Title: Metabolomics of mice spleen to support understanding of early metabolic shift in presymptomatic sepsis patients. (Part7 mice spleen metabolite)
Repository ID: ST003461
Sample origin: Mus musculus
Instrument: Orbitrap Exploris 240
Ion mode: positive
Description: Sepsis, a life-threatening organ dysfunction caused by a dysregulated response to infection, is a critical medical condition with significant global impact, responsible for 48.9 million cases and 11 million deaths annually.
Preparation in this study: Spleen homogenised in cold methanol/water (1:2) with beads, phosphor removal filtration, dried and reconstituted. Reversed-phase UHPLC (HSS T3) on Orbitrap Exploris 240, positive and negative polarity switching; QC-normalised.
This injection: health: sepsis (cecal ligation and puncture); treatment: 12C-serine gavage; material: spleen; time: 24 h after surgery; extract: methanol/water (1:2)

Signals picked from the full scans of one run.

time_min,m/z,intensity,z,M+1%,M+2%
5.99,429.242,2.0e6,3,63,-
5.99,689.027,1.2e6,3,107,-
5.99,355.905,1.2e6,3,59,-
5.99,678.381,1.1e6,3,103,-
5.99,332.218,8.8e5,-,-,-
5.99,504.294,8.2e5,-,-,-
5.99,688.692,4.9e5,-,-,-
5.99,483.256,3.6e5,-,-,-
5.99,333.143,3.1e5,-,-,-
5.99,451.266,3.1e5,-,-,-
5.99,465.780,2.8e5,2,46,-
6.00,225.121,2.1e6,1,9,-
6.00,362.164,1.9e6,2,41,-
6.00,405.271,1.7e6,-,-,-
6.00,255.132,9.9e5,-,-,-
6.00,645.393,6.8e5,-,-,-
6.00,256.175,6.7e5,-,-,-
6.00,215.139,5.5e5,-,-,-
6.00,120.065,4.7e5,-,-,-
6.00,133.086,4.3e5,-,-,-
6.00,415.219,3.9e5,-,-,-
6.00,405.680,3.8e5,-,-,-
6.00,723.321,3.3e5,-,-,-
6.00,613.367,3.2e5,-,-,-
6.00,782.427,2.8e5,-,-,-
6.00,626.308,2.6e5,-,-,-
6.02,274.212,1.1e6,-,-,-
6.02,507.269,8.8e5,2,45,-
6.02,595.016,5.5e5,3,84,-
6.02,289.116,5.5e5,-,-,-
6.02,269.096,5.1e5,-,-,-
6.02,359.229,4.4e5,-,-,-
6.02,282.142,3.3e5,-,-,-
6.02,509.789,3.3e5,-,-,-
6.02,562.333,2.7e5,-,-,-
6.03,219.134,2.6e6,-,-,-
6.03,708.404,1.6e6,1,33,-
6.03,576.009,1.3e6,3,103,-
6.03,229.118,1.2e6,-,-,-
6.03,269.111,1.1e6,-,-,-
6.03,334.140,1.0e6,-,-,-
6.03,201.123,8.0e5,-,-,-
6.03,646.715,8.0e5,3,86,-
6.03,371.265,7.2e5,-,-,-
6.03,304.187,6.3e5,-,-,-
6.03,521.302,5.3e5,-,-,-
6.03,365.218,5.3e5,-,-,-
6.03,241.116,4.6e5,-,-,-
6.03,347.054,4.4e5,-,-,-
6.03,187.108,3.4e5,-,-,-
6.03,351.243,3.3e5,-,-,-
6.03,456.294,3.2e5,-,-,-
6.03,171.113,2.6e5,-,-,-
6.04,744.087,1.2e6,3,134,-
6.04,302.207,1.1e6,1,15,-
6.04,345.213,5.3e5,-,-,-
6.04,521.553,5.1e5,-,-,-
6.04,293.117,4.3e5,-,-,-
6.04,692.045,3.6e5,3,104,-
6.04,526.361,3.5e5,-,-,-
6.04,324.189,3.0e5,-,-,-
6.05,104.053,1.3e6,-,-,-
6.05,296.158,1.3e6,-,-,-
6.05,650.368,1.1e6,2,70,-
6.05,433.914,9.2e5,3,66,-
6.05,310.140,6.1e5,-,-,-
6.05,502.323,4.1e5,-,-,-
6.05,452.285,4.1e5,-,-,-
6.05,364.226,4.0e5,-,-,-
6.05,299.179,3.9e5,2,48,-
6.05,488.320,3.1e5,-,-,-
6.05,373.245,3.0e5,-,-,-
6.06,257.093,1.9e6,-,-,-
6.06,292.133,1.9e6,-,-,-
6.06,218.084,1.0e6,-,-,-
6.06,681.403,9.4e5,1,34,33
6.06,456.767,7.0e5,2,40,-
6.06,410.227,6.8e5,-,-,-
6.06,596.775,5.9e5,-,-,-
6.06,189.106,5.8e5,-,-,-
6.06,654.356,5.2e5,1,41,-
6.06,437.276,4.9e5,-,-,-
6.06,641.360,4.0e5,-,-,-
6.06,499.785,3.6e5,2,61,-
6.06,416.230,3.4e5,-,-,-
6.06,377.714,3.1e5,-,-,-
6.06,172.079,2.9e5,-,-,-
6.07,275.100,2.0e6,1,15,-
6.07,516.777,1.6e6,2,66,-
6.07,350.171,1.5e6,1,17,-
6.07,260.160,1.4e6,-,-,-
6.07,633.359,1.3e6,3,132,-
6.07,166.086,7.7e5,-,-,-
6.07,292.171,7.7e5,-,-,-
6.07,686.359,6.6e5,2,64,-
6.07,583.335,5.9e5,-,-,-
6.07,490.743,4.4e5,-,-,-
6.07,242.150,4.2e5,-,-,-
6.07,682.891,4.2e5,2,75,-
6.07,643.340,4.0e5,-,-,-
6.07,402.234,3.8e5,-,-,-
6.07,652.366,3.4e5,-,-,-
6.07,207.113,2.8e5,-,-,-
6.08,543.387,2.2e6,1,30,-
6.08,700.069,1.5e6,3,116,-
6.08,675.726,1.2e6,3,99,-
6.08,116.071,1.0e6,-,-,-
6.08,638.031,1.0e6,3,93,-
6.08,491.261,7.9e5,-,-,-
6.08,435.271,6.9e5,-,-,-
6.08,344.182,6.4e5,-,-,-
6.08,416.287,6.0e5,-,-,-
6.08,413.240,6.0e5,-,-,-
6.08,407.265,5.6e5,-,-,-
6.08,694.377,5.4e5,2,56,-
6.08,346.197,4.3e5,-,-,-
6.08,657.038,4.1e5,-,-,-
6.08,189.123,3.9e5,-,-,-
6.08,606.878,3.7e5,-,-,-
6.08,817.947,3.1e5,1,43,-
6.08,507.046,2.6e5,-,-,-
6.09,302.219,2.0e6,-,-,-
6.09,302.111,1.6e6,1,19,-
6.09,743.372,1.3e6,1,38,-
6.09,347.208,8.2e5,-,-,-
6.09,263.103,7.6e5,-,-,-
6.09,464.303,6.4e5,-,-,-
6.09,251.137,5.2e5,-,-,-
6.09,507.297,4.4e5,-,-,-
6.09,525.554,3.3e5,-,-,-
6.09,580.682,3.2e5,3,94,-
6.10,378.202,1.6e6,1,16,-
6.10,599.391,1.3e6,1,34,-
6.10,603.574,1.2e6,-,-,-
6.10,300.199,1.2e6,2,31,-
6.10,603.323,8.7e5,2,86,-
6.10,318.148,7.8e5,-,-,-
6.10,532.253,7.4e5,2,51,-
6.10,804.095,7.2e5,3,125,-
6.10,371.229,6.6e5,1,15,-
6.10,391.724,4.1e5,-,-,-
6.10,620.374,3.1e5,3,94,-
6.10,506.298,2.9e5,-,-,-
6.10,405.727,2.8e5,-,-,-
6.11,359.265,2.2e6,1,19,-
6.11,391.228,1.5e6,3,57,-
6.11,354.200,1.3e6,-,-,-
6.11,213.160,1.2e6,-,-,-
6.11,630.862,1.1e6,2,79,-
6.11,420.911,9.9e5,3,69,-
6.11,277.118,7.2e5,-,-,-
6.11,758.407,7.1e5,3,113,-
6.11,316.127,6.8e5,-,-,-
6.11,435.224,5.9e5,-,-,-
6.11,314.207,5.4e5,-,-,-
6.11,560.366,3.8e5,-,-,-
6.11,449.261,3.5e5,1,37,-
6.11,569.309,2.8e5,-,-,-
6.11,135.102,2.8e5,-,-,-
6.12,261.144,1.6e6,-,-,-
6.12,699.405,1.4e6,3,107,-
6.12,666.383,1.1e6,3,110,-
6.12,524.806,8.2e5,2,48,-
6.12,892.517,8.0e5,-,-,-
6.12,525.057,7.9e5,-,-,-
6.12,892.718,7.6e5,-,-,-
6.12,892.317,6.9e5,-,-,-
6.12,743.932,6.5e5,-,-,-
6.12,545.623,5.9e5,3,74,-
6.12,902.517,5.2e5,-,-,-
6.12,892.918,4.9e5,-,-,-
6.12,664.658,4.6e5,-,-,-
6.12,487.324,4.5e5,-,-,-
6.12,743.767,4.5e5,2,96,-
6.12,639.056,3.8e5,3,80,-
6.12,893.120,3.6e5,-,-,-
6.12,276.180,3.3e5,-,-,-
6.12,664.909,3.3e5,-,-,-
6.14,223.108,2.7e6,-,-,-
6.14,310.140,1.0e6,-,-,-
6.14,87.100,9.6e5,-,-,-
6.14,225.121,8.1e5,-,-,-
6.14,313.187,7.0e5,-,-,-
6.14,69.070,5.4e5,-,-,-
6.14,285.124,5.1e5,-,-,-
6.14,387.296,4.6e5,-,-,-
6.14,551.804,4.4e5,2,46,-
6.14,625.366,3.9e5,-,-,-
6.14,376.187,3.6e5,-,-,-
6.14,500.295,3.5e5,2,56,-
6.14,902.715,3.4e5,-,-,-
6.14,432.751,2.9e5,-,-,-
6.14,902.916,2.8e5,-,-,-
6.15,276.134,1.9e6,1,13,-
6.15,132.102,1.3e6,-,-,-
6.15,283.176,9.4e5,-,-,-
6.15,640.839,7.6e5,-,-,-
6.15,247.129,7.3e5,-,-,-
6.15,414.236,6.7e5,-,-,-
6.15,515.330,5.5e5,-,-,-
6.15,419.242,5.0e5,-,-,-
6.15,314.181,4.5e5,-,-,-
6.15,463.746,4.1e5,2,87,-
6.15,707.738,3.7e5,3,116,-
6.15,357.213,3.5e5,-,-,-
6.15,171.113,3.4e5,-,-,-
6.15,433.303,3.1e5,-,-,-
6.15,359.229,2.7e5,-,-,-
6.16,159.065,2.4e6,1,10,-
6.16,510.262,2.1e6,2,57,-
6.16,581.839,1.7e6,2,69,-
6.16,284.101,1.5e6,-,-,-
6.16,579.275,1.3e6,-,-,-
6.16,441.228,1.1e6,-,-,-
6.16,227.079,1.0e6,-,-,-
6.16,580.335,9.8e5,-,-,-
6.16,492.281,8.7e5,-,-,-
6.16,413.240,7.4e5,-,-,-
6.16,614.867,7.3e5,-,-,-
6.16,159.092,6.6e5,-,-,-
6.16,613.298,6.1e5,-,-,-
6.16,415.303,4.8e5,-,-,-
6.16,474.743,4.0e5,2,53,-
6.16,602.333,3.7e5,-,-,-
6.16,305.022,3.5e5,-,-,-
6.16,701.387,3.4e5,-,-,-
6.16,586.263,2.9e5,1,48,-
6.16,401.239,2.8e5,-,-,-
6.16,288.192,2.7e5,-,-,-
6.17,295.165,2.5e6,-,-,-
6.17,714.451,2.3e6,1,35,-
6.17,754.754,2.1e6,3,90,-
6.17,253.152,1.6e6,1,13,-
6.17,566.568,1.4e6,-,-,-
6.17,461.334,1.4e6,-,-,-
6.17,566.317,1.1e6,2,75,-
6.17,130.086,1.0e6,-,-,-
6.17,331.198,7.8e5,-,-,-
6.17,373.245,7.7e5,-,-,-
6.17,368.229,7.5e5,-,-,-
6.17,357.729,7.4e5,-,-,-
6.17,72.081,7.3e5,-,-,-
6.17,773.762,7.3e5,3,167,-
6.17,916.730,6.8e5,-,-,-
6.17,580.824,6.2e5,-,-,-
6.17,916.930,5.9e5,-,-,-
6.17,477.329,5.4e5,-,-,-
6.17,671.352,5.3e5,-,-,-
6.17,459.318,4.9e5,-,-,-
6.17,916.530,3.9e5,-,-,-
6.17,580.572,3.9e5,-,-,-
6.17,185.165,3.7e5,-,-,-
6.17,917.130,3.6e5,-,-,-
6.17,481.300,3.5e5,1,36,-
6.17,421.261,3.4e5,-,-,-
6.17,705.176,3.3e5,-,-,-
6.17,405.252,3.1e5,-,-,-
6.18,575.768,2.4e6,2,63,-
6.18,324.156,1.4e6,-,-,-
6.18,392.714,1.2e6,2,33,-
6.18,455.240,1.1e6,-,-,-
6.18,358.198,1.0e6,-,-,-
6.18,269.147,7.5e5,-,-,-
6.18,312.153,7.4e5,-,-,-
6.18,290.171,7.3e5,-,-,-
6.18,498.242,6.6e5,-,-,-
6.18,150.058,5.8e5,-,-,-
6.18,570.072,5.4e5,-,-,-
6.18,507.267,4.8e5,2,60,-
6.18,456.743,4.8e5,2,57,-
6.18,567.069,4.3e5,-,-,-
6.18,759.426,4.2e5,3,111,-
6.18,336.179,4.1e5,-,-,-
6.18,134.081,3.8e5,-,-,-
6.18,680.124,3.7e5,-,-,-
6.18,201.123,3.4e5,-,-,-
6.19,192.069,2.3e6,-,-,-
6.19,259.105,2.1e6,-,-,-
6.19,144.066,1.7e6,-,-,-
6.19,426.235,1.6e6,2,42,-
6.19,414.214,1.0e6,1,30,-
6.19,174.058,1.0e6,-,-,-
6.19,117.055,8.8e5,-,-,-
6.19,473.240,8.7e5,-,-,-
6.19,648.026,7.7e5,3,132,-
6.19,214.051,7.4e5,-,-,-
6.19,185.128,7.0e5,-,-,-
6.19,120.081,5.6e5,-,-,-
6.19,104.053,5.3e5,-,-,-
6.19,680.625,5.1e5,-,-,-
6.19,326.207,3.2e5,-,-,-
6.20,274.176,2.5e6,1,11,-
6.20,289.116,2.1e6,-,-,-
6.20,649.346,2.0e6,3,105,-
6.20,446.232,2.0e6,2,54,-
6.20,316.127,1.8e6,-,-,-
6.20,401.203,1.2e6,-,-,-
6.20,296.158,1.0e6,-,-,-
6.20,282.143,6.9e5,-,-,-
6.20,973.516,6.7e5,2,130,-
6.20,430.303,6.5e5,-,-,-
6.20,249.123,6.3e5,-,-,-
6.20,906.496,6.1e5,3,119,-
6.20,260.160,6.1e5,-,-,-
6.20,191.118,4.5e5,-,-,-
6.20,523.324,3.2e5,-,-,-
6.21,462.890,2.3e6,3,87,-
6.21,265.122,2.3e6,-,-,-
6.21,243.134,1.9e6,-,-,-
6.21,261.144,1.3e6,-,-,-
6.21,752.454,1.0e6,2,71,-
6.21,431.706,9.1e5,-,-,-
6.21,168.099,8.5e5,-,-,-
6.21,402.235,8.1e5,-,-,-
6.21,450.235,6.2e5,-,-,-
6.21,572.312,6.1e5,-,-,-
6.21,147.115,4.0e5,-,-,-
6.21,499.324,3.7e5,-,-,-
6.21,696.387,3.4e5,-,-,-
6.22,501.972,2.5e6,3,80,-
6.22,599.390,1.8e6,1,37,-
6.22,379.877,1.2e6,-,-,-
6.22,800.931,8.4e5,2,92,-
6.22,534.624,7.3e5,-,-,-
6.22,472.324,5.5e5,-,-,-
6.22,580.303,3.2e5,2,79,-
6.22,749.382,3.1e5,-,-,-
6.22,394.197,3.1e5,-,-,-
6.23,572.813,1.2e6,2,42,-
6.23,763.082,1.2e6,3,142,-
6.23,572.563,1.1e6,2,59,-
6.23,304.187,9.7e5,-,-,-
6.23,308.197,8.8e5,-,-,-
6.23,326.169,5.5e5,-,-,-
6.23,343.216,4.9e5,-,-,-
6.23,523.692,4.0e5,-,-,-
6.23,338.171,3.7e5,-,-,-
6.23,215.139,3.3e5,-,-,-
6.23,526.288,3.1e5,-,-,-
6.23,389.239,2.6e5,-,-,-
6.25,553.822,1.7e6,2,37,-
6.25,553.572,1.3e6,2,67,-
6.25,507.724,9.7e5,2,55,-
6.25,500.355,7.1e5,-,-,-
6.25,792.405,6.7e5,1,46,-
6.25,866.698,5.3e5,-,-,-
6.25,866.898,5.1e5,-,-,-
6.25,867.099,5.1e5,-,-,-
6.25,555.387,4.6e5,-,-,-
6.25,745.088,3.9e5,-,-,-
6.25,867.299,3.5e5,-,-,-
6.25,346.138,2.9e5,-,-,-
6.25,725.915,2.6e5,-,-,-
6.26,700.070,2.3e6,3,135,-
6.26,261.127,2.3e6,-,-,-
6.26,263.142,1.9e6,-,-,-
6.26,314.208,1.0e6,-,-,-
6.26,607.078,1.0e6,-,-,-
6.26,343.198,8.8e5,-,-,-
6.26,625.787,8.5e5,2,59,-
6.26,332.218,7.5e5,-,-,-
6.26,641.756,7.2e5,2,46,-
6.26,485.772,7.0e5,2,49,-
6.26,515.355,6.6e5,-,-,-
6.26,606.828,6.2e5,2,77,-
6.26,722.412,4.6e5,-,-,-
6.26,68.311,4.3e5,-,-,-
6.26,417.527,4.2e5,-,-,-
6.26,391.197,3.9e5,-,-,-
6.26,354.200,3.7e5,-,-,-
6.26,525.304,3.5e5,-,-,-
6.26,416.756,3.1e5,-,-,-
6.26,722.158,3.0e5,-,-,-
6.26,396.178,2.9e5,-,-,-
6.26,365.180,2.7e5,-,-,-
6.27,604.831,1.3e6,2,68,-
6.27,484.759,9.0e5,2,52,-
6.27,239.137,8.5e5,-,-,-
6.27,494.797,8.0e5,2,43,-
6.27,460.313,6.6e5,-,-,-
6.27,538.962,6.3e5,3,82,-
6.27,384.771,4.4e5,-,-,-
6.27,371.229,4.0e5,-,-,-
6.27,525.555,3.9e5,-,-,-
6.27,593.338,3.6e5,-,-,-
6.28,762.092,1.6e6,3,117,-
6.28,246.170,1.5e6,-,-,-
6.28,470.782,8.3e5,2,64,-
6.28,761.773,8.2e5,-,-,-
6.28,729.080,7.3e5,3,112,-
6.28,566.076,6.7e5,-,-,-
6.28,565.825,6.0e5,2,73,-
6.28,297.144,5.6e5,-,-,-
6.28,754.098,5.1e5,3,95,-
6.28,527.282,5.0e5,-,-,-
6.28,70.257,4.9e5,-,-,-
6.28,558.812,4.8e5,2,58,-
6.28,704.742,4.8e5,3,100,-
6.28,804.443,4.7e5,-,-,-
6.28,541.804,4.5e5,2,52,-
